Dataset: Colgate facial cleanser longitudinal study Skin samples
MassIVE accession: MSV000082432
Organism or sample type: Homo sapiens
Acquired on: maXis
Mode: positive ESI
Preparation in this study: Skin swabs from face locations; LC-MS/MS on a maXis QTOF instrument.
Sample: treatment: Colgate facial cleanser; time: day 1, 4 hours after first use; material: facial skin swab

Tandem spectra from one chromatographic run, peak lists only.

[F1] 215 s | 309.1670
95.085, Intensität 162;
99.041, Intensität 167;
173.095, Intensität 200;
211.169, Intensität 183;
259.084, Intensität 235;
267.196, Intensität 152;
273.183, Intensität 167;
291.192, Intensität 262;
292.221, Intensität 185;
309.168, Intensität 1000

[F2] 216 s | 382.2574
109.063, Intensität 628;
123.039, Intensität 634;
130.066, Intensität 476;
133.089, Intensität 524;
167.066, Intensität 555;
180.135, Intensität 398;
229.122, Intensität 419;
323.197, Intensität 471;
380.215, Intensität 644;
382.261, Intensität 1000

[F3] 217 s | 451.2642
177.056, Intensität 98;
189.129, Intensität 82;
237.136, Intensität 68;
245.134, Intensität 73;
283.198, Intensität 67;
375.169, Intensität 64;
433.263, Intensität 121;
443.253, Intensität 66;
449.245, Intensität 397;
451.266, Intensität 1000

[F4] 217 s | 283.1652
107.048, Intensität 266;
109.063, Intensität 360;
147.120, Intensität 287;
159.096, Intensität 227;
194.072, Intensität 234;
265.110, Intensität 311;
265.146, Intensität 259;
266.145, Intensität 262;
281.160, Intensität 322;
283.163, Intensität 1000

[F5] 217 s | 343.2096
99.043, Intensität 296;
163.075, Intensität 1000;
181.050, Intensität 272;
221.115, Intensität 179;
291.203, Intensität 195;
299.127, Intensität 201;
307.161, Intensität 400;
324.224, Intensität 250;
325.092, Intensität 223;
343.213, Intensität 388

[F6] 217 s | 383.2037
111.083, Intensität 224;
123.044, Intensität 284;
159.081, Intensität 136;
203.067, Intensität 204;
260.154, Intensität 202;
307.251, Intensität 144;
329.247, Intensität 142;
381.181, Intensität 393;
381.233, Intensität 191;
383.202, Intensität 1000

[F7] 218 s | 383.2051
143.106, Intensität 123;
170.077, Intensität 210;
195.102, Intensität 156;
237.147, Intensität 103;
323.098, Intensität 109;
347.209, Intensität 112;
365.225, Intensität 105;
381.189, Intensität 217;
381.223, Intensität 259;
383.204, Intensität 1000

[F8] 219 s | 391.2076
109.027, Intensität 78;
109.096, Intensität 78;
110.075, Intensität 101;
167.048, Intensität 87;
205.097, Intensität 144;
227.126, Intensität 178;
311.167, Intensität 82;
389.196, Intensität 328;
389.255, Intensität 86;
391.211, Intensität 1000

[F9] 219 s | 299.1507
123.082, Intensität 101;
145.098, Intensität 85;
165.090, Intensität 115;
203.059, Intensität 86;
257.240, Intensität 115;
279.205, Intensität 91;
281.154, Intensität 226;
282.157, Intensität 106;
297.137, Intensität 111;
299.147, Intensität 1000

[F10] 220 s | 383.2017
123.040, Intensität 308;
157.088, Intensität 219;
173.095, Intensität 188;
209.149, Intensität 222;
223.126, Intensität 195;
227.142, Intensität 195;
262.127, Intensität 201;
265.138, Intensität 281;
381.186, Intensität 527;
383.201, Intensität 1000

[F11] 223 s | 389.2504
123.045, Intensität 53;
163.107, Intensität 49;
181.048, Intensität 48;
189.054, Intensität 48;
242.147, Intensität 52;
243.100, Intensität 47;
279.093, Intensität 61;
369.135, Intensität 72;
370.248, Intensität 54;
389.251, Intensität 1000

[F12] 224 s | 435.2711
214.124, Intensität 143;
215.116, Intensität 148;
237.106, Intensität 191;
261.184, Intensität 135;
377.241, Intensität 175;
387.143, Intensität 143;
391.228, Intensität 136;
415.138, Intensität 156;
433.247, Intensität 421;
435.268, Intensität 1000

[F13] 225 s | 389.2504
113.059, Intensität 72;
114.096, Intensität 78;
221.153, Intensität 84;
261.141, Intensität 82;
354.262, Intensität 452;
359.142, Intensität 91;
387.143, Intensität 86;
387.200, Intensität 102;
387.237, Intensität 101;
389.249, Intensität 1000

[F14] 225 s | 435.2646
167.067, Intensität 82;
223.093, Intensität 63;
238.019, Intensität 69;
251.103, Intensität 69;
293.214, Intensität 74;
416.257, Intensität 74;
417.279, Intensität 78;
433.212, Intensität 97;
433.257, Intensität 170;
435.264, Intensität 1000

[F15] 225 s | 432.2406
143.111, Intensität 75;
151.075, Intensität 114;
173.119, Intensität 273;
177.125, Intensität 83;
240.101, Intensität 69;
293.206, Intensität 88;
304.125, Intensität 74;
413.222, Intensität 76;
415.224, Intensität 91;
432.241, Intensität 1000

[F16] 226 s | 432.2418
139.109, Intensität 186;
173.120, Intensität 87;
240.103, Intensität 92;
293.212, Intensität 147;
311.218, Intensität 162;
368.228, Intensität 98;
396.222, Intensität 139;
397.218, Intensität 97;
414.216, Intensität 100;
432.242, Intensität 1000

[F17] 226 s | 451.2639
137.060, Intensität 86;
139.109, Intensität 61;
173.120, Intensität 55;
211.110, Intensität 53;
267.122, Intensität 64;
293.225, Intensität 54;
299.089, Intensität 72;
303.086, Intensität 57;
449.249, Intensität 329;
451.265, Intensität 1000

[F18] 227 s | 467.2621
89.057, Intensität 137;
139.115, Intensität 136;
207.099, Intensität 125;
237.107, Intensität 127;
279.176, Intensität 172;
291.158, Intensität 123;
433.285, Intensität 146;
451.271, Intensität 184;
465.247, Intensität 1000;
467.263, Intensität 825

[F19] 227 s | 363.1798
144.076, Intensität 208;
167.070, Intensität 481;
179.069, Intensität 357;
223.209, Intensität 236;
328.197, Intensität 247;
329.100, Intensität 355;
333.139, Intensität 213;
361.130, Intensität 404;
361.156, Intensität 411;
363.180, Intensität 1000

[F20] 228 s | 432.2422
127.070, Intensität 83;
240.109, Intensität 66;
258.117, Intensität 145;
259.150, Intensität 62;
276.129, Intensität 59;
293.207, Intensität 67;
304.128, Intensität 116;
311.215, Intensität 62;
430.221, Intensität 67;
432.240, Intensität 1000

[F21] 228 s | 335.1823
143.081, Intensität 81;
145.051, Intensität 76;
161.061, Intensität 61;
166.082, Intensität 64;
189.130, Intensität 67;
223.133, Intensität 62;
287.137, Intensität 78;
317.224, Intensität 62;
319.173, Intensität 99;
335.185, Intensität 1000

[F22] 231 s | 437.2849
159.117, Intensität 64;
209.092, Intensität 66;
211.140, Intensität 79;
222.116, Intensität 46;
235.131, Intensität 61;
255.135, Intensität 44;
352.219, Intensität 50;
417.266, Intensität 49;
435.273, Intensität 220;
437.286, Intensität 1000

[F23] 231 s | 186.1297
111.079, Intensität 259;
116.950, Intensität 245;
123.077, Intensität 152;
142.156, Intensität 166;
157.079, Intensität 169;
163.095, Intensität 128;
168.147, Intensität 210;
181.124, Intensität 417;
186.129, Intensität 1000

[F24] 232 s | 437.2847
167.073, Intensität 55;
181.084, Intensität 47;
211.139, Intensität 39;
233.077, Intensität 51;
359.222, Intensität 32;
419.249, Intensität 30;
419.281, Intensität 60;
435.234, Intensität 139;
435.267, Intensität 223;
437.286, Intensität 1000

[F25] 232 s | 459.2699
154.122, Intensität 1000;
155.108, Intensität 391;
201.050, Intensität 387;
225.116, Intensität 391;
272.134, Intensität 387;
299.185, Intensität 374;
398.246, Intensität 435;
399.231, Intensität 457;
416.263, Intensität 639;
459.277, Intensität 391

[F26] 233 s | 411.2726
125.096, Intensität 609;
143.106, Intensität 646;
183.124, Intensität 646;
209.150, Intensität 671;
358.250, Intensität 584;
375.242, Intensität 782;
375.259, Intensität 1000;
391.272, Intensität 913;
409.211, Intensität 969;
409.249, Intensität 857

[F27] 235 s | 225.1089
109.098, Intensität 118;
135.076, Intensität 98;
137.092, Intensität 116;
148.122, Intensität 124;
167.104, Intensität 95;
207.135, Intensität 98;
209.153, Intensität 247;
209.187, Intensität 127;
225.106, Intensität 1000

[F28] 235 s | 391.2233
106.048, Intensität 204;
129.088, Intensität 242;
183.103, Intensität 222;
189.131, Intensität 230;
245.137, Intensität 391;
293.205, Intensität 359;
355.213, Intensität 257;
373.223, Intensität 1000;
374.231, Intensität 245;
389.195, Intensität 951

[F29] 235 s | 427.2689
123.042, Intensität 376;
123.079, Intensität 239;
126.102, Intensität 270;
127.073, Intensität 366;
177.055, Intensität 329;
394.231, Intensität 314;
395.244, Intensität 276;
409.250, Intensität 286;
425.245, Intensität 565;
427.272, Intensität 1000

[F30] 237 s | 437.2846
127.111, Intensität 58;
189.125, Intensität 84;
249.146, Intensität 73;
251.126, Intensität 62;
419.282, Intensität 103;
420.245, Intensität 61;
421.214, Intensität 76;
435.235, Intensität 444;
435.272, Intensität 407;
437.285, Intensität 1000

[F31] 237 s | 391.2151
111.077, Intensität 587;
167.076, Intensität 390;
192.100, Intensität 468;
221.155, Intensität 445;
245.135, Intensität 390;
296.231, Intensität 468;
354.258, Intensität 408;
373.219, Intensität 1000;
374.199, Intensität 376;
389.184, Intensität 583

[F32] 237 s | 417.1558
165.057, Intensität 290;
167.067, Intensität 481;
173.060, Intensität 254;
181.046, Intensität 1000;
191.072, Intensität 907;
205.083, Intensität 249;
263.092, Intensität 434;
385.123, Intensität 254;
399.248, Intensität 276;
417.155, Intensität 606

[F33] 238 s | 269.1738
103.058, Intensität 55;
133.107, Intensität 64;
149.134, Intensität 99;
165.120, Intensität 63;
177.128, Intensität 225;
179.142, Intensität 92;
194.092, Intensität 51;
195.137, Intensität 92;
252.170, Intensität 148;
269.176, Intensität 1000

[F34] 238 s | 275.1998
91.052, Intensität 118;
109.100, Intensität 126;
116.071, Intensität 187;
151.113, Intensität 151;
159.084, Intensität 196;
161.133, Intensität 145;
164.075, Intensität 118;
183.105, Intensität 161;
257.188, Intensität 198;
275.202, Intensität 1000

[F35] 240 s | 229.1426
102.089, Intensität 158;
109.100, Intensität 194;
149.061, Intensität 279;
152.113, Intensität 115;
155.105, Intensität 127;
169.118, Intensität 106;
211.121, Intensität 218;
229.145, Intensität 1000

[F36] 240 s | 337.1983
137.097, Intensität 48;
153.105, Intensität 41;
175.118, Intensität 39;
223.083, Intensität 46;
240.145, Intensität 49;
321.227, Intensität 49;
326.680, Intensität 38;
335.182, Intensität 121;
335.220, Intensität 80;
337.197, Intensität 1000

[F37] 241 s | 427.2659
97.065, Intensität 153;
109.062, Intensität 293;
160.050, Intensität 116;
209.117, Intensität 185;
239.157, Intensität 102;
291.196, Intensität 138;
353.217, Intensität 128;
409.218, Intensität 124;
425.247, Intensität 127;
427.263, Intensität 1000

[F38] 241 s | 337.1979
112.047, Intensität 65;
169.087, Intensität 60;
190.124, Intensität 68;
221.144, Intensität 79;
233.158, Intensität 65;
257.191, Intensität 66;
276.179, Intensität 65;
335.177, Intensität 157;
335.222, Intensität 116;
337.196, Intensität 1000

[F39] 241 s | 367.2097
125.090, Intensität 219;
165.094, Intensität 222;
245.134, Intensität 219;
281.113, Intensität 261;
321.213, Intensität 239;
349.234, Intensität 261;
350.204, Intensität 393;
365.134, Intensität 657;
365.195, Intensität 534;
367.206, Intensität 1000

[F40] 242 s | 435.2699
133.100, Intensität 43;
181.118, Intensität 42;
219.093, Intensität 57;
233.079, Intensität 40;
243.133, Intensität 56;
249.148, Intensität 50;
416.225, Intensität 41;
417.249, Intensität 70;
433.243, Intensität 87;
435.271, Intensität 1000

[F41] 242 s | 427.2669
93.066, Intensität 432;
109.059, Intensität 317;
153.091, Intensität 360;
156.067, Intensität 324;
179.103, Intensität 432;
233.176, Intensität 324;
392.258, Intensität 295;
409.221, Intensität 317;
425.256, Intensität 324;
427.267, Intensität 1000

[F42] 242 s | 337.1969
99.083, Intensität 1000;
137.095, Intensität 363;
157.113, Intensität 426;
163.111, Intensität 384;
170.087, Intensität 363;
207.097, Intensität 368;
261.159, Intensität 458;
275.130, Intensität 379;
321.179, Intensität 605;
335.189, Intensität 405

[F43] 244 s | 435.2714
111.081, Intensität 39;
159.075, Intensität 31;
165.047, Intensität 32;
207.055, Intensität 35;
231.118, Intensität 50;
383.204, Intensität 67;
401.216, Intensität 113;
433.217, Intensität 34;
433.258, Intensität 60;
435.270, Intensität 1000

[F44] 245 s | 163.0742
105.032, Intensität 244;
163.074, Intensität 1000

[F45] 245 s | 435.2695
231.122, Intensität 67;
251.125, Intensität 76;
401.222, Intensität 61;
401.293, Intensität 107;
417.260, Intensität 66;
418.234, Intensität 48;
419.272, Intensität 49;
433.223, Intensität 64;
433.256, Intensität 141;
435.271, Intensität 1000

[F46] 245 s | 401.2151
99.047, Intensität 353;
109.096, Intensität 339;
166.093, Intensität 322;
201.105, Intensität 326;
281.205, Intensität 308;
341.204, Intensität 303;
342.264, Intensität 317;
363.248, Intensität 397;
384.213, Intensität 348;
401.213, Intensität 1000

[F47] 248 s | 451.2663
251.120, Intensität 144;
261.120, Intensität 66;
291.162, Intensität 71;
309.164, Intensität 101;
310.173, Intensität 61;
335.187, Intensität 72;
433.250, Intensität 93;
433.280, Intensität 67;
449.248, Intensität 239;
451.266, Intensität 1000

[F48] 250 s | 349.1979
101.094, Intensität 240;
121.102, Intensität 249;
189.113, Intensität 395;
195.139, Intensität 749;
213.147, Intensität 664;
247.083, Intensität 244;
269.106, Intensität 253;
277.214, Intensität 671;
295.226, Intensität 1000;
347.185, Intensität 258

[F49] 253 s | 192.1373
91.054, Intensität 137;
107.042, Intensität 125;
119.050, Intensität 183;
132.098, Intensität 75;
133.057, Intensität 69;
135.121, Intensität 145;
161.066, Intensität 100;
192.140, Intensität 1000

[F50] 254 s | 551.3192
104.072, Intensität 115;
161.060, Intensität 118;
177.113, Intensität 126;
184.069, Intensität 139;
327.215, Intensität 128;
337.105, Intensität 188;
345.168, Intensität 124;
393.204, Intensität 117;
549.305, Intensität 569;
551.321, Intensität 1000

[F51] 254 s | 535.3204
99.044, Intensität 117;
143.068, Intensität 68;
231.136, Intensität 72;
419.248, Intensität 76;
477.287, Intensität 98;
517.276, Intensität 68;
519.349, Intensität 99;
533.274, Intensität 183;
533.307, Intensität 344;
535.320, Intensität 1000

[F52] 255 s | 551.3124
89.057, Intensität 157;
123.076, Intensität 138;
159.075, Intensität 164;
184.075, Intensität 254;
249.145, Intensität 126;
335.181, Intensität 159;
548.298, Intensität 190;
549.324, Intensität 391;
549.401, Intensität 134;
551.317, Intensität 1000

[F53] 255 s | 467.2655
99.044, Intensität 178;
123.038, Intensität 91;
141.092, Intensität 115;
192.109, Intensität 94;
321.170, Intensität 129;
365.196, Intensität 127;
413.302, Intensität 93;
465.245, Intensität 199;
465.288, Intensität 127;
467.268, Intensität 1000

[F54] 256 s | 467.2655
167.110, Intensität 159;
189.123, Intensität 169;
251.123, Intensität 564;
251.165, Intensität 186;
259.093, Intensität 141;
351.168, Intensität 143;
361.258, Intensität 150;
449.260, Intensität 365;
465.246, Intensität 472;
467.261, Intensität 1000

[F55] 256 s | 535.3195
177.109, Intensität 94;
201.060, Intensität 98;
205.114, Intensität 82;
224.132, Intensität 115;
267.157, Intensität 93;
309.165, Intensität 95;
335.178, Intensität 159;
517.305, Intensität 98;
533.311, Intensität 322;
535.319, Intensität 1000

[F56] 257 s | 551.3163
184.072, Intensität 261;
257.134, Intensität 190;
267.156, Intensität 192;
337.101, Intensität 426;
337.194, Intensität 253;
349.199, Intensität 294;
549.297, Intensität 744;
549.333, Intensität 287;
549.383, Intensität 227;
551.316, Intensität 1000

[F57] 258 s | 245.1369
95.083, Intensität 107;
97.102, Intensität 100;
100.114, Intensität 107;
107.082, Intensität 98;
171.099, Intensität 94;
175.075, Intensität 104;
189.111, Intensität 232;
217.147, Intensität 147;
225.116, Intensität 139;
245.134, Intensität 1000

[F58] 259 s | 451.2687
183.108, Intensität 105;
227.129, Intensität 167;
233.080, Intensität 121;
235.096, Intensität 116;
245.137, Intensität 197;
246.153, Intensität 94;
351.216, Intensität 104;
415.235, Intensität 87;
449.253, Intensität 505;
451.268, Intensität 1000

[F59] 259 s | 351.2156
165.098, Intensität 206;
191.141, Intensität 208;
203.138, Intensität 181;
227.128, Intensität 197;
251.120, Intensität 157;
277.206, Intensität 188;
305.120, Intensität 157;
333.196, Intensität 265;
349.195, Intensität 383;
351.219, Intensität 1000

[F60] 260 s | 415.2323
99.041, Intensität 252;
131.086, Intensität 217;
146.029, Intensität 174;
189.114, Intensität 169;
191.076, Intensität 255;
193.132, Intensität 171;
379.248, Intensität 183;
399.193, Intensität 195;
399.227, Intensität 181;
415.235, Intensität 1000
